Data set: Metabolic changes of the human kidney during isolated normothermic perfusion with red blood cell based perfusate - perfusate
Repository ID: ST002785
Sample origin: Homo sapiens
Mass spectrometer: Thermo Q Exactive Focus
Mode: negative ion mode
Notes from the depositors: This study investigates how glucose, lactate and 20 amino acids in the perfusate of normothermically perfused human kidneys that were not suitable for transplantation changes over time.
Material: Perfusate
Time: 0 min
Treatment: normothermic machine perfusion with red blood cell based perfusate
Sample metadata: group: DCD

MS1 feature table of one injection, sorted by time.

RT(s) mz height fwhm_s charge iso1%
732 344.319 1.3e5 8 - -
732 123.022 9.9e4 32 - -
732 194.946 9.6e4 12 - -
732 604.794 8.6e4 11 - -
732 239.016 5.7e4 12 - -
733 294.894 5.4e4 3 - -
733 252.866 3.7e4 6 - -
733 362.798 3.4e4 4 - -
733 314.867 3.0e4 3 - -
733 199.170 7.2e4 13 - -
733 713.914 4.9e4 3 - -
733 233.880 4.8e4 3 - -
733 199.957 4.7e4 3 - -
733 542.053 3.2e4 2 - -
734 290.889 2.5e5 17 - -
734 157.087 6.4e4 5 - -
734 258.944 3.9e4 6 - -
734 207.014 3.9e4 3 - -
734 125.900 3.2e4 4 - -
734 250.868 2.0e5 14 - -
734 273.937 1.4e5 17 - -
734 147.066 4.4e4 9 - -
734 482.032 5.5e4 10 - -
734 245.015 4.3e4 5 - -
734 468.787 3.5e4 11 - -
735 212.957 1.8e5 13 - -
735 116.959 1.1e5 12 - -
735 160.968 8.0e4 4 - -
735 296.873 7.2e4 13 - -
735 79.966 3.1e4 12 - -
735 158.127 2.9e4 2 - -
735 352.944 7.0e4 13 - -
735 446.822 4.0e4 7 - -
736 408.866 2.4e5 11 - -
736 258.918 7.9e4 16 - -
736 351.095 4.0e4 6 - -
736 642.749 3.8e4 8 - -
736 346.856 1.4e5 13 - -
736 109.041 1.1e5 34 - -
736 196.926 9.2e4 6 - -
736 562.765 5.6e4 7 - -
736 171.006 5.5e4 14 - -
736 88.040 4.5e4 17 - -
736 212.996 4.4e4 5 - -
736 288.083 3.5e4 3 - -
736 256.871 3.2e4 4 - -
736 294.903 1.0e5 8 - -
736 678.706 6.1e4 9 - -
736 173.071 5.1e4 4 - -
736 399.837 3.5e4 3 - -
736 287.397 7.5e4 3 - -
736 309.900 7.1e4 16 - -
736 597.974 7.0e4 11 - -
736 168.980 6.2e4 25 - -
736 290.934 5.0e4 13 - -
736 252.892 4.9e4 6 - -
736 506.844 3.2e4 4 - -
736 370.866 3.1e4 5 - -
737 384.055 2.7e5 15 1 17
737 312.868 1.8e5 11 - -
737 446.073 7.9e4 15 - -
737 98.967 6.4e4 20 - -
737 264.961 5.9e4 18 - -
737 296.882 4.6e4 6 - -
737 270.935 4.2e4 5 - -
737 354.924 3.7e4 10 - -
737 350.746 3.4e4 6 - -
737 139.975 1.7e5 15 - -
737 111.020 4.9e4 7 - -
737 393.857 3.3e4 4 - -
737 169.086 2.9e4 2 - -
737 95.986 5.9e4 14 - -
737 96.977 4.1e4 5 - -
737 393.877 4.0e4 4 - -
738 125.900 5.6e4 6 - -
738 116.978 4.2e4 10 - -
738 248.973 4.0e4 4 - -
738 157.043 9.8e4 6 - -
738 481.987 7.4e4 13 - -
738 236.861 7.1e4 9 - -
738 349.098 6.1e4 11 - -
738 177.964 5.3e4 2 - -
738 348.000 3.0e4 10 - -
738 168.050 7.3e4 10 - -
738 386.034 6.6e4 15 - -
738 119.069 5.1e4 5 - -
738 185.154 4.3e4 2 - -
739 139.994 9.3e4 13 - -
739 175.007 7.8e4 4 - -
739 207.014 5.8e4 3 - -
739 248.889 4.7e4 6 - -
739 199.957 4.4e4 3 - -
739 311.168 3.0e4 4 - -
739 160.949 1.6e5 15 - -
739 182.094 7.6e4 9 - -
739 103.003 7.3e4 11 - -
739 662.731 4.9e4 6 - -
739 131.071 4.3e4 14 - -
739 153.992 3.9e4 9 - -
739 159.992 1.3e5 15 - -
